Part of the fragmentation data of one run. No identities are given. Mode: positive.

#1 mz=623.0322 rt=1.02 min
540.0059:999;623.0331:975;477.9884:406;558.0162:365;475.9937:224;393.9692:194;455.9871:175;415.9710:143;541.0099:125;413.9753:120;331.9539:105;351.9597:76;289.9411:68;457.9801:59;395.9645:55;291.9369:47;353.9550:44;287.9453:42;349.9614:41;329.9560:39;269.9406:38;290.9291:38;373.9660:37;478.9800:36

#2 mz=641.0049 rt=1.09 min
602.0225:999;603.0336:176;601.9537:150;641.0097:141;622.0311:127;420.4285:118;582.0070:105;350.9185:103;157.0823:92;637.9832:88;306.9995:80;562.0383:80

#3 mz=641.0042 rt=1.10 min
602.0214:999;538.0286:84;603.0244:82;601.9421:79;494.9529:70;269.9987:67;101.0620:66;384.7583:65;390.8922:63

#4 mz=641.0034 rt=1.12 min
602.0215:999;603.0298:130;518.0040:116;538.0116:110;601.9478:63;604.0425:59;319.9891:58;539.9987:55;310.9801:54;503.0246:49;582.0327:49

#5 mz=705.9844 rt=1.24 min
644.0096:999;602.0266:506;705.9843:295;582.0173:162;644.9980:128;622.0283:121;603.0369:117;637.9636:88;643.9325:70;540.0232:67;532.8428:66;211.0263:65;328.9494:59;301.0093:55;383.1322:55;421.8839:55;677.9272:55;549.9815:53;683.9782:53

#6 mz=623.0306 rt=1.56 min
540.0051:999;623.0317:884;477.9887:407;558.0174:363;475.9928:274;393.9695:259;455.9866:204;415.9713:166;413.9747:154;331.9533:123;541.0073:122;351.9578:101;289.9417:91;457.9820:61;291.9376:56;290.9257:53;478.9856:52;269.9358:52;287.9463:51;329.9554:48;373.9648:46;125.9945:43;333.9495:42;311.9448:39;353.9547:37;559.0211:37;395.9666:37;274.9323:36

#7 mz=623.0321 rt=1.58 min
540.0055:999;623.0322:825;477.9876:390;558.0168:328;393.9694:243;475.9917:210;455.9862:203;413.9756:156;415.9724:125;331.9520:118;541.0070:105;351.9591:74;289.9426:69;457.9813:55;287.9465:53;478.9902:47;395.9665:45;353.9554:44;291.9384:44;290.9276:43;329.9565:40;125.9948:40;559.0186:38;373.9634:36;269.9377:35;371.9678:35;333.9500:35;411.9802:34

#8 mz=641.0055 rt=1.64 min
602.0201:999;582.0260:233;603.0459:165;540.0143:95;562.0229:81;517.9942:61;599.9520:60;617.9662:55;558.8217:54;371.9678:51;479.9836:51;619.9655:51

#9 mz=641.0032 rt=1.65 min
602.0206:999;540.0065:199;603.0305:181;582.0238:143;537.9900:70;269.9482:69;455.9862:62;292.0470:57;518.0121:56;601.9336:56;374.0206:52;387.8648:48;319.8599:44

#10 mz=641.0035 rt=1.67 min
602.0264:999;603.0294:256;641.0098:99;637.9771:93;582.0217:73;622.0249:66;540.0171:63;601.9647:61;228.9713:60;538.0131:57;602.7395:53;518.0042:53;452.0200:51;502.0003:47;585.8168:47;539.9601:46;209.9788:43

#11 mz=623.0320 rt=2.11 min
540.0055:999;623.0317:854;477.9885:384;558.0160:359;393.9692:257;455.9865:226;475.9924:223;413.9765:154;415.9717:147;331.9510:126;541.0068:111;351.9590:82;289.9405:73;457.9828:73;478.9870:56;373.9655:52;329.9566:48;353.9546:47;395.9626:45;269.9375:44;287.9481:44;291.9367:42;290.9263:42;333.9481:40;125.9929:39;559.0201:37;311.9469:35;247.9332:34

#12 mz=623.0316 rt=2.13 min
540.0051:999;623.0328:795;477.9874:383;558.0159:327;393.9688:237;475.9919:233;455.9863:192;413.9759:152;415.9703:135;331.9525:117;541.0072:111;351.9585:93;289.9412:76;457.9819:76;353.9523:54;373.9633:53;329.9557:45;395.9651:45;269.9343:45;291.9361:43;559.0172:43;287.9465:41;349.9607:41;478.9857:40;333.9486:39;290.9258:37;352.9445:37;494.0051:33

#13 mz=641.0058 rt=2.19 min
602.0165:999;603.0281:260;518.0018:113;562.0104:104;455.9851:83;583.0166:74;495.8488:70;631.4956:68;582.0106:65;274.9998:64;621.2402:62;504.2981:60;246.9844:55

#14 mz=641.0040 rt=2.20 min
602.0223:999;603.0206:150;517.9995:145;601.9542:97;637.9963:79;455.9796:72;288.8563:71;457.9827:69;582.0300:64;576.4160:60;638.9612:60;540.0133:57;477.9927:50;509.0793:49;517.0497:49;414.9546:48;541.8298:46;410.8299:45;519.0077:45

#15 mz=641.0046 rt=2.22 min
602.0264:999;603.0274:159;393.9636:109;641.0021:101;582.0244:84;602.9679:73;637.9623:66;601.9531:59;314.1718:56;328.9280:55;180.8895:54;561.9305:48;290.0185:47;185.9512:46;540.0112:43;604.0249:43;331.0021:42;290.9315:41;316.9305:41

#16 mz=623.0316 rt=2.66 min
540.0052:999;623.0314:881;477.9879:400;558.0166:343;393.9687:219;475.9931:219;455.9860:217;413.9746:179;415.9703:131;331.9524:125;541.0065:110;351.9597:93;289.9416:79;478.9838:61;269.9366:57;457.9804:54;373.9622:49;329.9581:47;395.9674:46;287.9465:45;353.9529:45;290.9277:42;559.0173:40;333.9482:39;245.9343:33;352.9435:33;291.9356:32;416.9592:32

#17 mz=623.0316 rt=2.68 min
540.0057:999;623.0315:914;477.9881:445;558.0155:332;475.9919:240;393.9694:223;455.9867:197;415.9712:153;413.9755:137;331.9518:127;541.0065:126;351.9584:87;289.9422:83;457.9825:68;478.9897:55;287.9452:48;395.9638:45;559.0176:45;290.9259:44;333.9477:43;269.9379:40;373.9619:39;329.9571:39;353.9554:38;125.9943:38;311.9470:36;204.9757:35

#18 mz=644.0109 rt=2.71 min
602.0217:999;644.0084:870;455.9941:150;582.0404:140;637.9673:129;353.0144:118;639.9005:95;268.9014:77;521.9739:73;538.0074:72;517.9529:70;520.0061:68;617.8956:68;186.9582:66;290.9772:66;518.0111:66;619.9626:64;642.0110:64;373.0368:62;393.8756:61;588.0142:61;329.9570:59;562.0129:58;248.9844:57;480.6950:56

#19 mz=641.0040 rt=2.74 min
602.0226:999;603.0297:342;582.0161:192;601.9381:103;641.0050:101;477.9806:91;351.9669:89;540.0121:83;101.0620:75;622.0292:75;415.9640:67;455.9843:65;559.1709:63;404.0200:60;503.9352:60;548.9398:60;265.0723:55;333.1666:55;478.9948:55;519.0346:55;604.0261:55

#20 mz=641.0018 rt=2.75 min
602.0253:999;455.9805:134;582.0142:118;539.9984:117;637.9600:85;603.0346:82;562.0200:71;518.0029:62;221.9829:58;622.0379:47;538.0079:45;457.9846:45;483.8711:45;603.9877:45;617.9731:45;381.1125:43;436.0098:41;371.9697:38;583.0349:37;413.9749:36;237.0871:35;436.8445:35

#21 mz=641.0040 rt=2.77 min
602.0251:999;603.0316:178;641.0002:109;540.0004:88;582.0167:88;601.9156:88;518.0099:80;393.9674:67;377.9806:55;569.0115:55;521.9980:54;637.9919:52;191.0779:51;621.8777:50;327.0034:46;331.0013:46;214.9924:46;455.9911:46;541.9976:46;371.9776:43;185.9441:41;403.2680:41;459.9379:41

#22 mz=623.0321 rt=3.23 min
540.0057:999;623.0312:878;477.9881:394;558.0140:335;393.9688:260;475.9933:223;455.9858:183;413.9761:171;415.9711:146;541.0081:123;331.9531:121;289.9415:93;457.9817:78;351.9574:75;290.9276:49;353.9551:47;287.9469:47;373.9636:45;395.9655:44;352.9436:44;333.9496:42;311.9479:42;559.0168:41;478.9863:39;291.9370:39;269.9350:35;125.9930:35;245.9363:35

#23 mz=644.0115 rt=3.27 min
602.0327:999;644.0073:463;517.9996:180;617.9734:119;562.0099:95;520.0049:91;639.9650:83;413.9872:82;603.0283:82;143.0823:80;394.9840:77;601.9218:77;622.0434:77;186.9808:76;540.0120:76;581.9982:72;604.0265:70;640.9978:70;373.9737:67;444.3854:67;288.9405:64;140.0901:60;639.9212:60;422.7401:58;538.0188:57;274.1271:55;342.1097:55;162.0646:54

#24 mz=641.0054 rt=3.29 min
602.0241:999;603.0341:280;518.9972:145;284.9961:105;341.9832:104;248.9927:100;582.0217:100;455.9866:99;535.4358:99;617.9635:92;124.9928:82;518.0064:79;602.6628:78;312.9445:76;398.0191:71;372.0435:68;182.9755:66;186.9603:65

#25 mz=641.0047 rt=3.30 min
602.0209:999;603.0197:122;562.0093:67;461.0179:58;518.0106:57;540.0016:54;281.0748:49;498.0804:49;312.9628:48;538.0051:43;207.0542:42;361.2122:42;624.4805:42;455.9827:39;521.9852:39;412.4687:38;451.9883:37

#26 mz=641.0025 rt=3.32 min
602.0231:999;603.0166:142;603.0452:130;601.9282:101;582.0116:98;540.0103:93;341.0635:70;640.9979:67;538.0105:65;619.9612:62;581.9225:53;470.9533:49;540.9979:49;351.8500:48;571.2633:47;453.9647:46;455.9792:46;312.0254:45;205.0024:45;393.9662:43;518.0073:43;622.0308:43;305.1213:42

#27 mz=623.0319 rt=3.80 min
540.0050:999;623.0314:916;477.9884:407;558.0163:338;393.9696:247;475.9916:238;455.9853:210;413.9746:177;415.9698:142;331.9516:129;541.0088:108;351.9584:86;289.9414:72;457.9813:65;478.9871:50;395.9658:49;373.9642:48;287.9480:46;329.9581:46;352.9430:46;290.9290:45;559.0202:43;291.9373:43;353.9544:41;333.9485:40;311.9459:36;269.9364:34;309.9506:33

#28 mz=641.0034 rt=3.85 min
602.0221:999;582.0237:120;601.9359:101;168.0052:97;603.0337:89;617.9651:83;539.9991:71;540.0284:71;354.9746:69;517.9916:67;310.9351:56;338.7554:56;542.0081:55;237.9883:54;153.0511:49;515.1251:48;290.9249:45;336.0557:44;339.0013:43;603.9667:42;479.0123:42;337.0546:40;400.0049:40;529.9721:40

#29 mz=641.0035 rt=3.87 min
602.0258:999;603.0197:284;582.0202:174;622.0446:121;631.0465:100;406.7045:70;518.0094:70;540.0023:68;292.8981:66;344.8335:65;289.9918:64;330.9449:63;287.9556:62;581.9897:58;339.2170:55;617.9652:55;620.9627:54;537.9960:53;225.9677:52;245.1166:52;376.9848:52;415.1423:52;517.9193:51

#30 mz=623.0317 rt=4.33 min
540.0055:999;623.0324:860;477.9875:399;558.0164:327;393.9681:259;475.9928:238;455.9861:217;413.9749:146;415.9713:143;541.0073:131;331.9512:117;351.9582:101;289.9420:82;457.9832:75;353.9527:52;478.9869:48;373.9634:47;395.9657:46;352.9427:41;290.9258:41;291.9386:38;329.9603:38;559.0188:37;333.9489:37;411.9800:37;371.9659:37;311.9442:36;269.9353:36

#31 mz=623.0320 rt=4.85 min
540.0059:999;623.0323:796;477.9893:401;558.0161:357;475.9925:263;393.9697:238;455.9863:199;413.9755:186;415.9712:136;331.9512:128;541.0090:112;351.9579:100;289.9436:87;457.9831:63;353.9526:55;478.9847:53;269.9357:51;291.9401:50;373.9630:49;329.9569:49;559.0189:48;395.9635:46;125.9946:46;333.9471:46;411.9807:46;287.9480:43;290.9277:41;311.9447:39

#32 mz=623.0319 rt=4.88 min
540.0065:999;623.0323:964;477.9886:406;558.0150:378;393.9698:258;475.9926:226;455.9863:198;413.9755:164;415.9701:150;331.9531:140;541.0078:119;351.9574:115;289.9434:99;457.9835:70;373.9613:64;353.9555:56;478.9853:55;269.9352:45;287.9468:44;559.0198:43;329.9571:43;291.9388:39;333.9486:39;290.9253:38;245.9370:37;411.9821:37;352.9446:37;267.9414:35

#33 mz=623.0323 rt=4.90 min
540.0056:999;623.0313:881;477.9883:460;558.0156:360;475.9919:286;393.9689:243;455.9871:240;413.9755:179;331.9525:169;415.9711:156;541.0068:129;351.9597:108;289.9442:99;457.9823:72;333.9488:65;329.9565:57;353.9534:54;373.9618:54;287.9449:53;291.9350:49;395.9667:49;269.9348:48;311.9488:45;290.9268:44;478.9836:41;416.9582:40;391.9732:39;204.9729:39

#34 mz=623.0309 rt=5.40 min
540.0049:999;623.0319:931;477.9883:389;558.0165:328;475.9921:251;393.9689:228;455.9850:207;413.9747:140;415.9715:133;541.0088:131;331.9518:123;351.9595:89;289.9417:77;457.9821:71;395.9649:55;291.9376:55;290.9269:53;559.0218:44;287.9464:44;478.9861:41;329.9579:41;269.9361:40;274.9320:38;333.9478:35;125.9939:35;247.9302:34;373.9650:34

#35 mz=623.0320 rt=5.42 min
540.0049:999;623.0322:885;477.9875:405;558.0162:281;475.9913:225;393.9681:214;455.9851:174;415.9700:141;413.9757:138;331.9524:123;541.0085:98;351.9575:94;457.9816:51;289.9412:51;329.9562:50;395.9645:50;353.9522:47;478.9855:47;125.9936:46;373.9621:42;349.9647:40;333.9473:40;291.9375:39;287.9464:39;411.9809:38;391.9768:36;416.9560:34

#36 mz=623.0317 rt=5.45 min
540.0058:999;623.0310:799;477.9885:375;558.0174:326;475.9928:254;393.9688:253;455.9873:229;413.9751:178;415.9702:138;331.9532:123;541.0108:105;351.9604:90;289.9423:66;457.9857:66;478.9883:58;353.9538:53;269.9365:51;395.9662:50;373.9648:46;333.9460:44;559.0192:42;290.9282:40;329.9585:39;311.9469:39;287.9469:36;125.9943:36;391.9731:35;352.9441:34

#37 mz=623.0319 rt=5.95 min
540.0054:999;623.0314:855;477.9879:394;558.0168:304;475.9930:238;455.9864:217;393.9703:216;413.9750:159;415.9699:121;331.9529:108;541.0097:100;351.9580:89;289.9408:84;457.9820:80;353.9545:62;395.9684:57;559.0188:55;478.9868:51;329.9555:47;290.9243:46;125.9937:45;291.9378:44;349.9649:44;373.9624:44;352.9452:43;269.9364:42;287.9457:40;333.9470:38

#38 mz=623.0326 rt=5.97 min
540.0058:999;623.0325:895;477.9893:461;558.0165:314;475.9922:256;393.9688:229;455.9855:220;415.9717:161;413.9748:157;331.9506:134;541.0050:111;351.9599:85;289.9424:83;457.9824:66;353.9552:61;478.9868:55;373.9621:54;395.9684:46;291.9391:42;333.9483:41;309.9502:41;290.9285:41;287.9467:40;329.9559:40;269.9350:39;349.9622:36;559.0232:35;245.9357:34

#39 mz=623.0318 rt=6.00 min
540.0061:999;623.0325:891;477.9886:436;558.0147:331;475.9935:249;455.9871:244;393.9687:234;413.9770:183;415.9707:158;331.9519:154;541.0082:119;351.9602:88;457.9817:77;478.9846:70;289.9430:66;329.9572:59;287.9469:57;291.9406:50;353.9501:50;333.9484:49;352.9420:48;269.9377:46;395.9653:40;373.9635:38;309.9478:37;559.0140:35;248.9795:34;290.9248:34

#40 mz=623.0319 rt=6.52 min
540.0054:999;623.0323:926;477.9871:380;558.0148:314;475.9929:249;393.9682:234;455.9850:201;413.9762:183;331.9525:137;415.9714:129;541.0081:109;351.9594:105;457.9836:71;289.9425:69;478.9839:67;290.9271:66;353.9516:64;333.9488:57;329.9571:49;373.9628:49;349.9657:48;125.9932:47;291.9388:46;395.9633:41;287.9468:40;559.0175:36;204.9723:35;267.9393:34

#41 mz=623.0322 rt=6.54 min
540.0052:999;623.0318:930;477.9868:403;558.0165:311;393.9694:253;475.9921:252;455.9846:227;413.9763:174;415.9715:168;541.0098:123;331.9525:122;351.9574:83;289.9435:80;457.9792:69;269.9375:61;373.9630:59;395.9641:56;125.9947:53;290.9245:52;311.9460:51;478.9851:43;291.9392:43;333.9456:43;287.9446:39;353.9567:37;309.9483:37;248.9796:37;329.9616:35

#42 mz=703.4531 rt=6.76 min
195.0029:999;644.0144:241;509.4536:126;95.0882:85;510.4577:70;289.1072:69;194.9146:66;305.0639:62;264.9738:54;197.0805:52;193.0882:51;345.1693:50;196.0037:49

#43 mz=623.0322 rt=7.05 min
540.0058:999;623.0329:795;477.9898:364;558.0170:334;475.9930:271;393.9700:243;455.9845:209;413.9738:170;415.9707:151;331.9552:119;541.0073:113;351.9559:107;289.9445:95;457.9809:68;353.9569:57;373.9648:55;269.9389:54;311.9453:51;291.9351:51;309.9474:50;349.9651:48;125.9939:48;333.9487:45;245.9346:43;391.9745:42;287.9471:42;395.9662:41;559.0231:41

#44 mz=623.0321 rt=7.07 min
540.0057:999;623.0313:848;558.0154:341;477.9889:336;475.9941:223;393.9681:218;455.9851:179;413.9756:163;415.9714:121;331.9533:119;541.0059:99;351.9578:93;289.9422:79;353.9566:59;457.9811:56;395.9656:55;290.9278:48;269.9366:44;329.9592:44;287.9470:42;559.0181:42;291.9376:42;204.9729:41;333.9469:38;478.9792:37;391.9774:35;311.9513:34;416.9592:33

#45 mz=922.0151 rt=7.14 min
922.0161:999;305.2508:32;497.0392:31;379.0024:29;339.0513:29;405.8733:28;519.2566:28;722.1396:28;286.9411:27;225.0208:26

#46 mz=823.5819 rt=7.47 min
523.4669:999;524.4711:285;301.1125:256;823.5887:205;239.2382:100;577.4827:77;497.2111:76;327.6696:61;285.2480:55;112.1226:54;525.4731:54;109.1041:53;453.0682:51;523.4058:50;243.8868:47;418.8742:47;767.5076:46;123.1102:45;203.1335:45;244.1026:45;570.2396:44

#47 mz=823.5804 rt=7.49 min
523.4703:999;524.4694:360;301.1197:339;302.1275:103;239.2367:101;193.1893:98;767.4821:88;525.4700:83;299.2553:77;465.9525:70;95.0921:68;823.5829:68;211.2037:63;347.0625:59;123.1143:58;268.1098:57;195.1007:56;299.2888:53;509.4590:53;198.9805:51;267.8976:51;306.2100:51;545.4522:51;343.7811:50

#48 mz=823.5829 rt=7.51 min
523.4698:999;524.4763:253;301.1128:185;823.5872:125;151.1549:80;753.4650:68;141.0938:67;525.4561:67;551.5087:64;524.4180:61;111.1230:60;97.1037:47;97.0666:46;282.9713:46;511.1368:44;146.1153:42;708.3601:41;334.1203:40;526.4781:40;129.0983:38

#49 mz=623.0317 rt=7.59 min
540.0052:999;623.0313:866;477.9884:395;558.0142:325;393.9685:324;475.9896:262;455.9864:248;415.9697:167;331.9528:144;541.0073:136;413.9764:124;351.9604:112;289.9431:105;287.9477:84;457.9817:77;269.9349:59;291.9380:51;329.9520:51;395.9624:50;290.9253:48;411.9821:46;333.9437:46;353.9493:45;391.9765:44;248.9808:44;267.9397:43;478.9812:42;309.9507:40

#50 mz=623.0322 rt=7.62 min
540.0049:999;623.0323:880;558.0151:431;477.9887:403;475.9910:255;393.9691:241;455.9869:219;415.9711:180;541.0077:153;413.9755:144;351.9569:110;331.9528:110;457.9846:95;395.9662:61;289.9412:60;333.9484:59;291.9371:58;478.9868:57;269.9355:56;290.9279:56;287.9477:52;125.9940:50;311.9463:50;559.0209:49;329.9565:44;353.9537:43;352.9467:42;373.9654:42

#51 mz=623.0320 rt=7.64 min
540.0051:999;623.0320:837;477.9885:420;558.0167:368;393.9680:257;475.9903:240;455.9853:212;413.9756:191;415.9726:137;541.0071:114;331.9508:107;351.9596:98;457.9805:76;289.9421:69;269.9347:66;290.9243:58;478.9925:56;333.9482:48;287.9485:44;391.9705:42;204.9751:42;291.9336:40;373.9575:38;353.9537:37;248.9806:35;274.9323:35;494.0035:35;395.9620:35

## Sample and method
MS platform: maXis
Sample: run type: blank
Dataset: Morphotypes of Bacillus subtilis EA-CB0015
